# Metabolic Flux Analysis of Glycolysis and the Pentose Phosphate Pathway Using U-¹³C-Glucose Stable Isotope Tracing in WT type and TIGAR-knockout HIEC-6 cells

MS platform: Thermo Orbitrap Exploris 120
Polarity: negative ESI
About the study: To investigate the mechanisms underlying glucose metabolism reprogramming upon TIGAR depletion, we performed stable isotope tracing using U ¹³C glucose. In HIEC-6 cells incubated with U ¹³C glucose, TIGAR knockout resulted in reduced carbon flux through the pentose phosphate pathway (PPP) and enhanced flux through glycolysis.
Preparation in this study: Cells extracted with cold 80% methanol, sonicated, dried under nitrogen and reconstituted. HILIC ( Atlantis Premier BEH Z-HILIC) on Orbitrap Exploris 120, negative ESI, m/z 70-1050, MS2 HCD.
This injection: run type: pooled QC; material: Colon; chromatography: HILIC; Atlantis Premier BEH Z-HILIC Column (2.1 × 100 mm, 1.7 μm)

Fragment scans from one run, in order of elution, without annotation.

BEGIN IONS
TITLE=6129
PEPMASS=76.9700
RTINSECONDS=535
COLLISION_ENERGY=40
76.9700 100
END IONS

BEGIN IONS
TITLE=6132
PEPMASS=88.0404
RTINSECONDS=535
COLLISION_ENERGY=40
88.0401 100
END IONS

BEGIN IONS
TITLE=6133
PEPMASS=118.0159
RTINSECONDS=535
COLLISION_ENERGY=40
66.0098 4
90.0098 14
100.9260 100
101.9239 2
118.0159 46
END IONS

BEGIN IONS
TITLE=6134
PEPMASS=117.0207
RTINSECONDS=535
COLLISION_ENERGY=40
99.9258 100
117.0206 9
END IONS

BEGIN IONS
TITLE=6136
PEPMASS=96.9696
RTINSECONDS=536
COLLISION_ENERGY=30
78.9590 100
96.9696 57
END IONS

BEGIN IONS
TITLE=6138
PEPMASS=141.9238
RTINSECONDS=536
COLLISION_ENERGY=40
59.0139 20
60.0173 17
99.9258 40
141.9238 100
END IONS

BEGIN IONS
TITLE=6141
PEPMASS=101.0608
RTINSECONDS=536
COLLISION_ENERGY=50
64.9519 3
101.0610 100
END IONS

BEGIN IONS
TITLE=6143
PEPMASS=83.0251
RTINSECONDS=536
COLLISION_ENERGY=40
68.0014 6
83.0251 100
END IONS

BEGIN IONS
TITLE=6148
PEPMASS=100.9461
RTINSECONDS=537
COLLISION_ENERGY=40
100.9268 11
100.9338 6
100.9461 40
101.0608 100
END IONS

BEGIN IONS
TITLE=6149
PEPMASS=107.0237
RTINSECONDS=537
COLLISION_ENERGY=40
69.1336 33
70.2886 33
81.4582 34
104.2914 34
107.0243 100
END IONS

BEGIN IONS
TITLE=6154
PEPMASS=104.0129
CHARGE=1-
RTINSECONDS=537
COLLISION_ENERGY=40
62.1784 4
73.1162 4
104.0129 100
END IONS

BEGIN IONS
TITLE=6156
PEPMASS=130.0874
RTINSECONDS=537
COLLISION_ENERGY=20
64.4050 3
130.0874 100
END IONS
